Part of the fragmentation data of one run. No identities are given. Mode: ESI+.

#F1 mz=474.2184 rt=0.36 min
85.029 | 26; 86.097 | 272; 87.100 | 29; 97.027 | 24; 132.102 | 999; 133.107 | 122;
145.050 | 56; 146.052 | 26; 163.061 | 49; 279.032 | 27

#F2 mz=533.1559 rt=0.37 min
182.035 | 172; 191.039 | 335; 200.043 | 232; 263.058 | 234; 272.066 | 395; 281.071 | 221;
321.051 | 149; 344.084 | 136; 353.092 | 378; 362.097 | 999

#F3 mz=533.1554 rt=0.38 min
182.033 | 178; 191.038 | 417; 200.045 | 230; 263.059 | 334; 272.066 | 474; 281.071 | 361;
321.050 | 191; 344.087 | 144; 353.092 | 415; 362.097 | 999

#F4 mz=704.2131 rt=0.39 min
145.050 | 47; 163.060 | 114; 272.065 | 25; 281.071 | 22; 325.113 | 50; 353.092 | 45;
362.097 | 291; 363.099 | 22; 365.106 | 999; 366.110 | 59

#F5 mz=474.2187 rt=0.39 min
86.097 | 293; 97.025 | 77; 105.034 | 50; 127.042 | 41; 132.080 | 110; 132.102 | 999;
134.044 | 85; 145.048 | 65; 191.034 | 41; 219.017 | 43

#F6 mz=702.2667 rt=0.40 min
145.050 | 158; 163.060 | 611; 272.065 | 105; 281.070 | 74; 325.113 | 206; 343.124 | 50;
353.093 | 157; 362.097 | 999; 363.098 | 60; 365.107 | 117

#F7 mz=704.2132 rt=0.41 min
145.050 | 38; 163.060 | 123; 272.066 | 32; 281.070 | 22; 325.112 | 47; 353.092 | 57;
362.096 | 330; 363.100 | 24; 365.106 | 999; 366.110 | 72

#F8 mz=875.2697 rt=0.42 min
353.093 | 24; 362.097 | 999; 363.099 | 68; 364.095 | 15; 533.154 | 110; 533.661 | 36;
534.164 | 15; 534.656 | 13

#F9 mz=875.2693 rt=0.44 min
281.071 | 18; 353.092 | 49; 362.097 | 999; 363.099 | 72; 364.094 | 16; 533.154 | 111;
533.656 | 50; 534.150 | 23

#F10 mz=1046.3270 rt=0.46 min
163.059 | 59; 325.111 | 73; 343.121 | 47; 362.097 | 999; 363.100 | 78; 365.106 | 157;
533.154 | 411; 533.655 | 183; 534.160 | 74; 534.658 | 29

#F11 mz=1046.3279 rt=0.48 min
163.061 | 30; 325.113 | 60; 343.124 | 32; 362.097 | 999; 363.097 | 58; 364.099 | 26;
365.106 | 155; 533.154 | 471; 533.657 | 130; 534.158 | 94

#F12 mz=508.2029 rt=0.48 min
103.057 | 32; 120.081 | 999; 121.086 | 102; 131.048 | 79; 149.061 | 44; 163.060 | 27;
166.086 | 721; 167.054 | 44; 281.069 | 27; 365.106 | 148

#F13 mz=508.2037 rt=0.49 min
97.031 | 32; 103.055 | 35; 120.081 | 999; 121.086 | 65; 145.050 | 40; 149.059 | 141;
166.086 | 601; 167.088 | 53; 191.040 | 29; 365.106 | 112

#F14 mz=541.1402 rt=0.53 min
145.047 | 164; 271.044 | 224; 275.016 | 126; 276.999 | 999; 289.004 | 116; 295.015 | 218;
319.010 | 135; 337.022 | 344; 379.035 | 370; 397.043 | 510

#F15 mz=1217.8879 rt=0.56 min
325.117 | 78; 343.125 | 137; 360.150 | 74; 362.098 | 999; 363.100 | 116; 365.106 | 140;
533.157 | 914; 533.656 | 454; 534.159 | 87; 704.716 | 107

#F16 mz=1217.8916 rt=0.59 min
163.061 | 66; 343.126 | 101; 360.149 | 65; 362.098 | 999; 365.106 | 174; 533.154 | 834;
533.656 | 366; 534.152 | 115; 704.212 | 115; 876.305 | 93

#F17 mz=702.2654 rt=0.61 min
127.038 | 49; 145.050 | 98; 163.060 | 433; 272.065 | 81; 281.072 | 73; 325.113 | 160;
353.091 | 150; 362.096 | 999; 363.095 | 84; 365.106 | 158

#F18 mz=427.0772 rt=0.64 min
161.012 | 125; 189.011 | 91; 201.004 | 253; 203.023 | 77; 219.018 | 90; 237.028 | 93;
261.031 | 501; 279.041 | 999; 280.044 | 88; 362.101 | 89

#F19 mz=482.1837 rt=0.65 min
140.069 | 999; 141.071 | 235; 187.007 | 78; 247.038 | 69; 254.045 | 106; 270.022 | 117;
272.066 | 84; 279.044 | 69; 289.047 | 63; 310.009 | 75

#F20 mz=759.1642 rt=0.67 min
279.038 | 641; 321.050 | 610; 417.048 | 611; 419.054 | 152; 435.057 | 736; 437.054 | 160;
483.101 | 999; 484.101 | 215; 603.146 | 456; 604.137 | 134

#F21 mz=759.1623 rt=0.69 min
261.027 | 295; 279.040 | 294; 321.047 | 528; 417.048 | 245; 419.041 | 133; 435.058 | 428;
483.101 | 999; 484.102 | 104; 603.150 | 389; 604.155 | 110

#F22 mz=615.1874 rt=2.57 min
226.025 | 22; 301.072 | 175; 302.082 | 20; 337.105 | 999; 338.108 | 205; 339.118 | 21;
418.930 | 20; 467.036 | 20; 492.296 | 24; 522.986 | 27

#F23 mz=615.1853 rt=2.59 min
117.067 | 22; 124.090 | 24; 298.971 | 20; 301.073 | 146; 302.069 | 19; 337.107 | 999;
338.112 | 170; 365.934 | 19; 382.954 | 21; 549.085 | 21

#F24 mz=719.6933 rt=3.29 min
157.107 | 399; 175.119 | 390; 183.149 | 999; 211.145 | 517; 382.257 | 439; 575.930 | 327;
588.678 | 319; 649.711 | 429; 692.719 | 457; 715.392 | 651

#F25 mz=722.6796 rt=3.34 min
116.073 | 628; 129.103 | 470; 156.076 | 411; 183.148 | 999; 211.145 | 714; 298.178 | 869;
327.171 | 385; 371.226 | 752; 581.362 | 554; 668.395 | 509

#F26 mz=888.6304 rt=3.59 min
120.083 | 261; 183.149 | 386; 184.156 | 106; 189.124 | 108; 191.116 | 98; 211.145 | 152;
219.115 | 201; 286.176 | 999; 287.176 | 163; 348.162 | 83

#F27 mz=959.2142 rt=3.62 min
183.149 | 208; 184.155 | 55; 189.124 | 136; 211.145 | 281; 286.176 | 999; 287.181 | 178;
830.625 | 37; 858.396 | 72; 858.904 | 37; 859.403 | 43

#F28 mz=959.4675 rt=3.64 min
86.096 | 65; 171.114 | 46; 183.154 | 167; 189.124 | 74; 211.145 | 241; 286.177 | 999;
287.177 | 234; 288.185 | 40; 385.250 | 51; 858.653 | 44

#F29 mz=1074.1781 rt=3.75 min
183.148 | 81; 189.117 | 63; 211.143 | 223; 252.136 | 80; 286.175 | 999; 287.174 | 116;
337.100 | 76; 366.151 | 79; 385.239 | 101; 904.362 | 61

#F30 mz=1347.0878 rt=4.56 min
197.129 | 358; 325.188 | 999; 396.226 | 733; 509.306 | 437; 566.328 | 385; 622.389 | 535;
679.409 | 462; 792.499 | 308; 862.476 | 343; 1347.107 | 462

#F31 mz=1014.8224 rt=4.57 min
169.134 | 999; 183.150 | 759; 197.130 | 499; 205.117 | 348; 325.188 | 822; 396.224 | 617;
448.227 | 420; 509.306 | 480; 572.320 | 407; 862.479 | 448

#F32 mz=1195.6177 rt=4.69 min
183.150 | 390; 211.143 | 499; 226.119 | 999; 268.163 | 379; 318.145 | 460; 410.238 | 497;
453.244 | 380; 566.330 | 490; 1135.605 | 405; 1136.105 | 504

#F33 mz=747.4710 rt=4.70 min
120.083 | 310; 136.075 | 364; 183.149 | 584; 198.122 | 349; 211.145 | 532; 217.132 | 442;
226.119 | 999; 227.104 | 428; 245.130 | 360; 453.246 | 331

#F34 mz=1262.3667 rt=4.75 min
183.148 | 745; 211.144 | 999; 226.120 | 596; 410.236 | 737; 453.243 | 618; 473.241 | 494;
566.329 | 713; 578.302 | 507; 1071.560 | 751; 1072.063 | 821

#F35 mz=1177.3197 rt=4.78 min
211.143 | 698; 226.121 | 999; 268.167 | 572; 340.157 | 472; 367.235 | 455; 410.243 | 546;
578.298 | 481; 1071.558 | 577; 1072.054 | 686; 1072.573 | 550

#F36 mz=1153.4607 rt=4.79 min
183.149 | 593; 211.144 | 680; 226.119 | 999; 244.167 | 486; 268.165 | 476; 410.238 | 738;
473.241 | 592; 584.305 | 541; 682.367 | 402; 889.547 | 456

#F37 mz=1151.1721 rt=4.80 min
183.149 | 697; 211.144 | 669; 226.119 | 999; 245.128 | 377; 268.166 | 379; 340.163 | 433;
410.238 | 541; 473.240 | 401; 566.325 | 371; 584.308 | 582

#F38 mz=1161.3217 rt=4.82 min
183.150 | 603; 211.144 | 971; 226.121 | 999; 340.166 | 618; 410.237 | 479; 437.219 | 460;
453.247 | 429; 473.243 | 381; 620.323 | 380; 717.883 | 380

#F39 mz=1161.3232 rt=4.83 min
211.143 | 286; 226.119 | 999; 227.121 | 277; 245.130 | 400; 268.166 | 313; 340.160 | 474;
367.236 | 404; 410.248 | 266; 578.297 | 324; 889.540 | 288

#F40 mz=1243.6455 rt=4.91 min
183.148 | 501; 211.144 | 747; 226.117 | 999; 340.165 | 546; 410.239 | 576; 453.242 | 437;
465.215 | 410; 473.237 | 529; 566.330 | 538; 584.306 | 646

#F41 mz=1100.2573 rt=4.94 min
183.150 | 311; 198.125 | 304; 211.143 | 546; 226.118 | 999; 268.163 | 177; 323.175 | 288;
366.142 | 271; 410.242 | 282; 436.257 | 300; 440.249 | 198

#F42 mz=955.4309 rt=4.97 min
115.087 | 208; 183.149 | 490; 198.125 | 204; 211.144 | 510; 226.119 | 999; 268.165 | 152;
340.162 | 155; 354.178 | 185; 436.254 | 209; 624.370 | 152

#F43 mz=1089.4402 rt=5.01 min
115.085 | 188; 183.149 | 616; 198.125 | 228; 211.145 | 499; 226.119 | 999; 227.118 | 200;
268.162 | 198; 323.173 | 317; 436.256 | 334; 624.373 | 233

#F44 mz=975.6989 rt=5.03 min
183.151 | 322; 198.125 | 178; 211.144 | 477; 226.119 | 999; 282.181 | 141; 323.171 | 171;
327.166 | 183; 410.238 | 134; 436.254 | 255; 624.372 | 137

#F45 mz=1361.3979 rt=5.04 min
169.096 | 258; 183.150 | 242; 198.123 | 251; 211.143 | 333; 226.119 | 999; 408.257 | 227;
436.254 | 343; 480.315 | 319; 511.285 | 241; 624.373 | 318

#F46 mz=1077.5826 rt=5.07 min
110.071 | 189; 183.149 | 480; 198.124 | 209; 211.143 | 391; 226.118 | 999; 323.171 | 242;
354.177 | 207; 436.255 | 305; 598.302 | 220; 640.379 | 258

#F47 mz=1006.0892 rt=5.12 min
183.150 | 460; 198.127 | 321; 211.143 | 731; 226.119 | 999; 226.154 | 219; 323.172 | 304;
327.170 | 288; 354.178 | 270; 436.249 | 223; 624.363 | 297

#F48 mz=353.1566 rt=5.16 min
93.070 | 48; 156.965 | 43; 203.040 | 44; 215.017 | 56; 237.100 | 73; 240.980 | 42;
251.072 | 35; 252.976 | 50; 291.162 | 36; 353.157 | 999

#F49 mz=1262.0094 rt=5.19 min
183.149 | 484; 197.127 | 233; 203.123 | 428; 211.145 | 472; 226.118 | 999; 323.172 | 353;
436.252 | 547; 511.282 | 261; 598.302 | 335; 624.371 | 376

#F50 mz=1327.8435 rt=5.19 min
211.146 | 324; 226.118 | 999; 268.129 | 339; 286.142 | 540; 323.171 | 359; 381.213 | 584;
399.225 | 306; 436.254 | 428; 624.372 | 503; 625.366 | 287

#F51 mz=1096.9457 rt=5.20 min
183.150 | 634; 211.143 | 619; 217.132 | 327; 226.116 | 999; 226.152 | 310; 268.131 | 284;
323.169 | 446; 399.225 | 292; 436.255 | 338; 624.378 | 417

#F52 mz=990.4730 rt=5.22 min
183.148 | 505; 198.125 | 241; 211.143 | 444; 226.118 | 999; 323.169 | 260; 339.201 | 225;
354.177 | 242; 436.255 | 300; 624.364 | 222; 640.365 | 219

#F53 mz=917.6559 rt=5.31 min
101.071 | 237; 129.104 | 216; 183.147 | 405; 211.144 | 531; 226.119 | 999; 323.171 | 324;
354.174 | 250; 453.244 | 185; 624.363 | 240; 640.377 | 202

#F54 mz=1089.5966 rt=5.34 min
183.149 | 309; 211.143 | 211; 226.119 | 999; 323.169 | 340; 381.211 | 217; 410.246 | 206;
436.253 | 157; 453.244 | 156; 598.310 | 161; 624.367 | 252

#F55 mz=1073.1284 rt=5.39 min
169.135 | 207; 183.151 | 407; 211.145 | 305; 226.120 | 999; 323.169 | 207; 327.165 | 237;
436.253 | 249; 470.241 | 204; 507.227 | 203; 511.289 | 199

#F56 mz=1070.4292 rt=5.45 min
183.148 | 268; 198.124 | 261; 211.142 | 302; 226.120 | 999; 323.169 | 250; 354.177 | 565;
436.254 | 238; 453.245 | 206; 511.284 | 191; 640.384 | 255

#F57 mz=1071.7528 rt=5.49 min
169.135 | 306; 183.147 | 545; 198.124 | 435; 211.145 | 498; 226.118 | 999; 226.156 | 354;
323.172 | 284; 327.166 | 246; 598.305 | 255; 697.375 | 453

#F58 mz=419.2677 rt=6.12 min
149.058 | 23; 211.101 | 113; 229.110 | 202; 247.122 | 440; 248.126 | 47; 265.132 | 999;
266.137 | 155; 283.146 | 124; 401.261 | 35; 419.272 | 24

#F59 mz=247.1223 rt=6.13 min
97.099 | 370; 154.023 | 321; 159.039 | 262; 207.121 | 327; 211.099 | 545; 221.110 | 267;
223.051 | 262; 229.076 | 283; 229.112 | 953; 247.121 | 999

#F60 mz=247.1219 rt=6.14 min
133.066 | 151; 165.006 | 141; 186.029 | 147; 190.958 | 170; 191.989 | 164; 207.970 | 145;
228.979 | 157; 229.113 | 382; 230.188 | 150; 247.122 | 999

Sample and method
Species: Homo sapiens
Instrument: maXis
Study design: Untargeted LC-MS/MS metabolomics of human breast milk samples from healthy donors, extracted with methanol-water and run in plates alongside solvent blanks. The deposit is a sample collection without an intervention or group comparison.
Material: breast milk
Extract: methanol-water (4:1)
Clinical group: healthy
Method: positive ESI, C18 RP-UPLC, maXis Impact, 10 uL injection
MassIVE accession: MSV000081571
